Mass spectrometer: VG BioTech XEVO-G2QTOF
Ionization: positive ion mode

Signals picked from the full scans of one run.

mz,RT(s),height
765.521,700,1.2e3
289.140,700,6.2e2
245.115,700,9.4e2
677.450,700,8.9e2
677.472,700,7.4e2
765.536,700,5.1e2
607.301,700,7.3e2
721.492,700,1.0e3
809.549,701,8.4e2
897.591,701,7.5e2
809.526,701,6.9e2
607.289,701,1.2e3
853.577,701,8.3e2
765.508,701,8.3e2
124.087,701,5.1e2
289.142,702,5.6e2
607.307,702,6.5e2
853.560,702,8.0e2
128.104,703,6.7e2
354.411,703,5.0e2
245.114,703,1.1e3
897.580,704,5.0e2
130.159,704,5.8e2
225.167,704,4.9e2
607.286,704,1.0e3
419.314,705,5.5e2
457.274,705,6.2e2
245.120,705,5.5e2
349.175,706,5.0e2
112.088,706,5.1e2
607.290,706,6.9e2
354.412,706,5.6e2
637.407,707,5.9e2
245.114,709,1.1e3
637.407,709,6.9e2
124.086,709,5.4e2
335.197,709,5.2e2
130.159,709,6.6e2
171.148,709,5.0e2
146.980,710,5.4e2
289.139,710,5.7e2
815.496,711,5.0e2
607.295,711,5.4e2
289.142,712,5.5e2
289.135,712,6.0e2
245.113,712,9.1e2
153.138,714,5.5e2
171.150,714,5.4e2
814.480,714,8.3e2
245.115,715,1.1e3
102.130,715,5.5e2
813.474,716,5.8e2
925.611,716,5.6e2
969.652,716,6.7e2
245.119,716,6.9e2
969.646,718,7.0e2
504.302,718,5.7e2
837.549,718,5.5e2
926.613,718,5.4e2
925.626,718,1.1e3
749.520,718,6.4e2
925.595,718,5.8e2
969.630,719,5.3e2
925.613,719,1.0e3
338.345,719,5.0e2
881.595,720,1.2e3
749.528,720,5.9e2
526.322,720,5.1e2
969.663,720,6.4e2
837.574,720,1.0e3
881.617,720,5.3e2
837.570,720,1.2e3
749.516,720,1.0e3
926.616,720,4.9e2
354.408,721,5.0e2
793.544,721,1.1e3
925.621,721,9.2e2
705.490,721,8.9e2
837.553,721,6.3e2
661.467,721,1.2e3
289.142,722,6.0e2
128.107,722,5.9e2
124.087,722,5.2e2
749.504,722,6.3e2
881.611,722,5.9e2
245.115,722,1.1e3
338.340,722,5.3e2
573.407,722,5.3e2
661.454,722,7.0e2
749.519,723,7.6e2
617.439,723,6.8e2
130.158,723,5.9e2
153.138,723,5.8e2
793.532,723,8.5e2
705.496,723,8.3e2
749.529,724,6.2e2
793.560,724,6.6e2
837.569,724,1.0e3
749.518,724,6.1e2
881.603,725,5.0e2
705.489,725,7.8e2
529.383,725,5.4e2
153.139,725,5.2e2
128.106,726,5.4e2
130.159,726,5.1e2
465.333,727,1.4e3
427.376,727,6.1e2
427.378,728,6.4e2
354.408,729,5.1e2
289.142,729,7.6e2
130.158,730,6.4e2
153.138,731,5.8e2
465.332,731,9.7e2
245.114,732,1.1e3
335.195,734,6.5e2
236.964,736,5.3e2
354.411,736,5.9e2
245.115,737,1.1e3
289.140,739,6.1e2
128.107,740,5.8e2
146.980,740,5.4e2
234.963,742,5.8e2
236.965,744,6.0e2
171.149,744,5.0e2
289.142,744,6.2e2
104.106,746,6.1e2
153.138,747,5.5e2
245.115,747,1.1e3
557.102,749,9.6e2
289.140,749,6.6e2
536.162,749,6.1e2
558.089,750,6.3e2
536.170,750,5.7e2
558.105,751,5.7e2
559.105,751,5.4e2
536.161,751,5.6e2
559.092,751,5.2e2
128.107,751,6.9e2
558.101,751,5.3e2
130.158,753,5.6e2
146.980,754,1.1e3
130.158,755,7.8e2
254.154,755,5.6e2
153.138,755,8.8e2
289.141,756,6.7e2
112.086,758,8.8e2
104.107,759,9.6e2
289.138,760,5.6e2
128.107,762,1.0e3
289.145,764,5.6e2
124.087,764,5.7e2
234.965,764,5.5e2
289.144,765,5.3e2
284.907,766,7.8e2
169.046,766,5.8e2
110.008,766,7.6e2
251.137,766,6.8e2
176.091,767,1.2e3
335.074,767,1.2e3
160.096,767,1.1e3
178.991,767,1.0e3
153.033,767,9.0e2
121.065,767,8.8e2
354.932,767,8.7e2
313.907,767,8.2e2
143.981,767,7.8e2
409.179,767,7.7e2
425.162,767,7.6e2
249.043,767,7.3e2
183.967,767,6.9e2
125.973,767,6.7e2
182.023,767,6.1e2
158.116,767,5.8e2
365.157,767,5.5e2
442.110,767,5.1e2
411.089,767,5.1e2
95.044,767,5.0e2
353.085,767,5.9e2
337.092,767,5.1e2
163.038,767,9.2e2
127.038,767,9.0e2
203.561,767,6.0e2
138.054,767,5.6e2
354.940,767,5.3e2
608.284,767,5.3e2
445.048,767,1.3e3
302.899,767,9.7e2
282.998,767,5.6e2
203.564,767,5.8e2
313.911,767,8.4e2
148.060,767,8.0e2
200.024,767,6.4e2
195.994,767,1.2e3
130.049,767,9.8e2
109.521,767,8.0e2
293.886,767,7.4e2
154.966,767,6.8e2
137.963,767,6.3e2
94.545,767,5.0e2
152.037,768,8.2e2
